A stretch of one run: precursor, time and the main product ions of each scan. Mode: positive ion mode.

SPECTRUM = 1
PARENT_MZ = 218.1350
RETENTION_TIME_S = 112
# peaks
76.9670 | 24
120.0321 | 56
126.0959 | 38
144.0834 | 81
145.0843 | 100
152.9591 | 39
183.0950 | 22
184.0981 | 44
184.8955 | 39
185.1175 | 41
188.0697 | 27
201.0787 | 39
201.1098 | 82
216.0909 | 39
//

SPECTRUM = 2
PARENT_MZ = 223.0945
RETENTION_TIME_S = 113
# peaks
101.0729 | 20
141.9559 | 18
142.9630 | 21
158.1313 | 28
165.9689 | 25
176.0338 | 19
179.0594 | 24
182.9657 | 22
187.0204 | 24
188.0696 | 20
192.0698 | 22
211.1983 | 26
221.1814 | 20
223.0928 | 100
//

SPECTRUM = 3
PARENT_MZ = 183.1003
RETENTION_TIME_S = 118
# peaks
97.9641 | 24
123.0838 | 24
128.9386 | 25
139.9641 | 26
141.9608 | 36
153.0155 | 40
153.0575 | 38
154.0637 | 34
155.0732 | 34
159.9710 | 26
165.0895 | 52
167.1092 | 45
181.0220 | 30
183.0999 | 100
//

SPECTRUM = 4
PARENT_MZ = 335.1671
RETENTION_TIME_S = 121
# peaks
123.0441 | 42
167.0750 | 100
211.0826 | 52
223.0945 | 36
243.0663 | 57
244.0633 | 38
265.0399 | 40
277.2092 | 44
279.9895 | 35
285.2823 | 49
303.1222 | 62
316.0704 | 40
319.1841 | 46
335.1699 | 86
//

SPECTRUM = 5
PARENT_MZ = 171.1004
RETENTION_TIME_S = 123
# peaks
124.0306 | 28
126.0288 | 22
128.9499 | 40
128.9883 | 34
131.9456 | 7
131.9982 | 23
141.0610 | 31
144.1074 | 49
144.9640 | 30
154.0489 | 23
155.1079 | 31
169.0487 | 100
169.1504 | 13
171.1000 | 36
//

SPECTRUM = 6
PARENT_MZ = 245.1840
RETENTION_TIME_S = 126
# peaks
126.0199 | 63
130.0052 | 51
155.8151 | 47
182.0839 | 46
183.0633 | 47
194.0469 | 63
201.0449 | 57
204.9834 | 46
207.1287 | 56
209.1557 | 86
219.9048 | 55
229.1484 | 46
243.1750 | 56
245.1840 | 100
//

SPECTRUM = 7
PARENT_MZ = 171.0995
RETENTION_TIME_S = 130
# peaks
98.9614 | 21
108.8665 | 4
110.9717 | 20
111.0073 | 22
114.0918 | 17
125.0567 | 25
131.9297 | 26
132.0005 | 25
135.0752 | 6
169.0547 | 28
171.1024 | 100
//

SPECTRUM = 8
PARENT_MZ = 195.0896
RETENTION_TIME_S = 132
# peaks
83.9268 | 12
89.1092 | 43
119.0810 | 29
126.0602 | 34
136.0159 | 33
138.0660 | 24
140.0749 | 23
153.0405 | 41
177.0070 | 41
193.0890 | 19
195.0870 | 100
//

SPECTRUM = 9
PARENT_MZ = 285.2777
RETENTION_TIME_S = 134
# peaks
112.9661 | 25
113.0674 | 35
115.0546 | 36
119.0831 | 35
134.0018 | 35
163.0363 | 33
170.9748 | 31
183.0950 | 28
225.1025 | 32
228.2575 | 26
239.0682 | 35
283.1482 | 100
283.2657 | 33
285.2768 | 60
//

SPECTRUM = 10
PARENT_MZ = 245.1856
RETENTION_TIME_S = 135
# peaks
104.0476 | 78
109.1012 | 51
123.0441 | 57
131.0898 | 49
137.0669 | 53
157.0547 | 72
186.0773 | 57
207.1316 | 50
211.0943 | 61
226.9516 | 61
228.1133 | 51
229.0701 | 51
243.2341 | 62
245.1851 | 100
//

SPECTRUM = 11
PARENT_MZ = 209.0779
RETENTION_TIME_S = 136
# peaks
116.9601 | 37
121.1004 | 40
133.1095 | 65
135.0775 | 41
137.0600 | 44
167.0141 | 49
169.1220 | 25
179.0795 | 5
181.0596 | 43
191.0618 | 56
192.9784 | 46
209.0812 | 100
//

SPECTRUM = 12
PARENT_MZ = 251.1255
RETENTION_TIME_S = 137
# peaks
123.0463 | 12
133.9695 | 11
135.0520 | 12
164.1154 | 11
176.9750 | 12
189.0151 | 13
208.1352 | 11
209.0866 | 12
213.1172 | 14
216.0674 | 13
218.2169 | 15
221.1015 | 11
237.0508 | 11
251.1253 | 100
//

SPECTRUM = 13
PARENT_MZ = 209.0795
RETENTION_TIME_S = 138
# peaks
105.0324 | 60
113.9706 | 47
143.0939 | 40
151.1799 | 41
158.9708 | 64
164.9348 | 37
181.0515 | 60
187.1483 | 89
193.1939 | 77
201.0448 | 77
205.8047 | 49
207.1000 | 63
209.0784 | 100
//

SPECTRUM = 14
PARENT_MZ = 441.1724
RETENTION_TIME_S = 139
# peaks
139.9100 | 17
202.7585 | 22
212.1336 | 21
245.0843 | 15
254.2977 | 14
279.1278 | 15
286.1739 | 13
305.1040 | 15
342.1533 | 19
391.9962 | 15
410.1488 | 17
439.1923 | 19
439.2340 | 13
441.1755 | 100
//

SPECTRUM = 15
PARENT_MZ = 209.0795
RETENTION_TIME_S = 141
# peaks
91.0129 | 33
118.0431 | 31
151.1287 | 34
157.0448 | 31
157.1845 | 42
164.0723 | 30
165.1216 | 26
168.9849 | 46
169.0289 | 37
170.9698 | 28
175.1427 | 34
179.0356 | 34
181.0892 | 37
209.0805 | 100
//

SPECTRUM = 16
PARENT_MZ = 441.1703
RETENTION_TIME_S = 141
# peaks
136.9180 | 12
139.0405 | 14
181.1401 | 11
185.0419 | 13
215.0655 | 11
241.1066 | 11
241.1468 | 11
294.8026 | 13
307.0365 | 10
322.6750 | 13
373.1736 | 17
395.1034 | 12
439.1884 | 17
441.1751 | 100
//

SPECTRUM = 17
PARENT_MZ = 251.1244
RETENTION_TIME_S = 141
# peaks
108.9039 | 12
121.0414 | 14
165.0526 | 10
188.1026 | 17
191.0702 | 15
193.0863 | 10
205.0804 | 5
210.0808 | 11
215.1180 | 12
217.1250 | 14
229.7937 | 5
238.8684 | 16
249.0715 | 17
251.1254 | 100
//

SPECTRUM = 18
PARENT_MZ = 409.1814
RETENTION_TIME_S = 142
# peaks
123.0905 | 19
171.1258 | 21
199.0213 | 16
210.0836 | 18
211.0886 | 19
278.1711 | 19
327.0869 | 17
331.0289 | 19
347.3857 | 22
356.0555 | 20
366.1180 | 19
388.2346 | 19
389.1134 | 17
409.1846 | 100
//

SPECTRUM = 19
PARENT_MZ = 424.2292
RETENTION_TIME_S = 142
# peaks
125.0612 | 69
139.0428 | 84
164.0212 | 67
251.1215 | 78
265.1113 | 72
291.0911 | 100
295.0793 | 67
333.9428 | 86
347.1372 | 69
348.1539 | 69
406.2328 | 80
409.8749 | 89
415.1942 | 75
419.7360 | 86
//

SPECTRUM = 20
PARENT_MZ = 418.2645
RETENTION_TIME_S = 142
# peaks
127.0340 | 40
137.0576 | 38
171.1388 | 48
223.0887 | 50
243.0603 | 40
246.1416 | 43
251.1246 | 39
257.1427 | 43
275.1589 | 43
302.0078 | 42
398.1748 | 40
401.1109 | 38
401.2426 | 100
418.2650 | 96
//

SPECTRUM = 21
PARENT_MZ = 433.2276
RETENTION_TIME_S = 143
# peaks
123.0485 | 31
203.0684 | 50
231.1688 | 46
261.0988 | 35
269.1607 | 40
284.1241 | 74
285.1237 | 37
302.1346 | 100
344.8864 | 32
415.1940 | 31
415.2305 | 30
416.1976 | 40
431.2832 | 33
433.2253 | 56
//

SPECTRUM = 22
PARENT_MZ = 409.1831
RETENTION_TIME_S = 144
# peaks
133.0245 | 10
134.0501 | 11
161.0653 | 12
187.0449 | 12
188.0751 | 9
219.0556 | 11
245.1901 | 10
265.0756 | 11
341.1035 | 16
341.2335 | 11
347.9755 | 13
350.0054 | 14
403.2059 | 14
409.1830 | 100
//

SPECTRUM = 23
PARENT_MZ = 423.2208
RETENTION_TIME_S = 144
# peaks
97.0287 | 17
272.0842 | 17
282.0445 | 25
283.0615 | 18
301.1782 | 23
340.8770 | 31
347.1667 | 21
358.2102 | 18
376.1044 | 24
380.0358 | 25
404.2485 | 23
407.6778 | 17
421.2661 | 20
423.2185 | 100
//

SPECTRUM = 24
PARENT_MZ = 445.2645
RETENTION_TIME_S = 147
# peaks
124.0860 | 39
135.0451 | 39
145.0886 | 100
181.1077 | 61
226.1547 | 39
234.0850 | 41
243.1253 | 44
248.0654 | 47
255.2632 | 45
348.6589 | 50
363.0362 | 40
406.0561 | 43
424.1875 | 42
445.2687 | 50
//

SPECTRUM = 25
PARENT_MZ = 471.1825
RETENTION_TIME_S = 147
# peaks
183.1490 | 25
225.1145 | 20
234.0821 | 19
243.1358 | 27
277.9986 | 22
357.1039 | 27
366.8876 | 21
368.1199 | 28
415.2104 | 25
429.4668 | 27
468.2451 | 20
469.1679 | 19
469.3826 | 43
471.1844 | 100
//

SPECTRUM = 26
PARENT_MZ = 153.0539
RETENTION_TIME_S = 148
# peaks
93.0326 | 39
125.0011 | 52
125.0606 | 100
//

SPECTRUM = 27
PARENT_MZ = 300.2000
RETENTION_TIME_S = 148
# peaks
136.0809 | 29
159.0939 | 33
162.0696 | 27
184.0847 | 26
193.1415 | 61
234.1734 | 30
238.1553 | 36
239.0067 | 26
245.1487 | 31
250.1448 | 34
257.2458 | 32
265.2248 | 29
298.2464 | 38
300.1984 | 100
//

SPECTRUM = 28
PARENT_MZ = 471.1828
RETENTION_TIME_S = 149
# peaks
138.8763 | 28
181.0577 | 31
192.1059 | 29
217.2746 | 25
219.0618 | 23
251.1342 | 24
279.0416 | 29
284.1711 | 30
285.1582 | 24
319.6650 | 23
424.1019 | 24
469.2098 | 35
469.3761 | 36
471.1820 | 100
//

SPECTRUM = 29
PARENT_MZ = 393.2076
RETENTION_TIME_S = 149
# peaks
135.0822 | 24
199.0663 | 24
200.9830 | 25
209.0767 | 41
226.1160 | 26
234.0609 | 26
247.1231 | 23
286.1235 | 24
311.1686 | 23
323.1793 | 26
358.1014 | 23
384.1207 | 23
385.2526 | 26
393.2090 | 100
//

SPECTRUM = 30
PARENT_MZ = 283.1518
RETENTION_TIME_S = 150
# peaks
98.9614 | 12
128.9364 | 12
134.9711 | 12
147.0054 | 16
163.0643 | 13
201.0096 | 14
225.1086 | 16
247.1323 | 12
251.9737 | 18
265.1284 | 14
267.1501 | 13
268.0845 | 17
281.1352 | 38
283.1506 | 100
//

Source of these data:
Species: Homo sapiens
Mass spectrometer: maXis
Study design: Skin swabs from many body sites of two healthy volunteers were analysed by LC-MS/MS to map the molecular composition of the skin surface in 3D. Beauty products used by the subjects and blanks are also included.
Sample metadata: extract: ethanol-water (1:1); clinical group: healthy; method: electrospray ionization (positive), C18 reverse phase, maXis Impact; material: skin swab
Dataset: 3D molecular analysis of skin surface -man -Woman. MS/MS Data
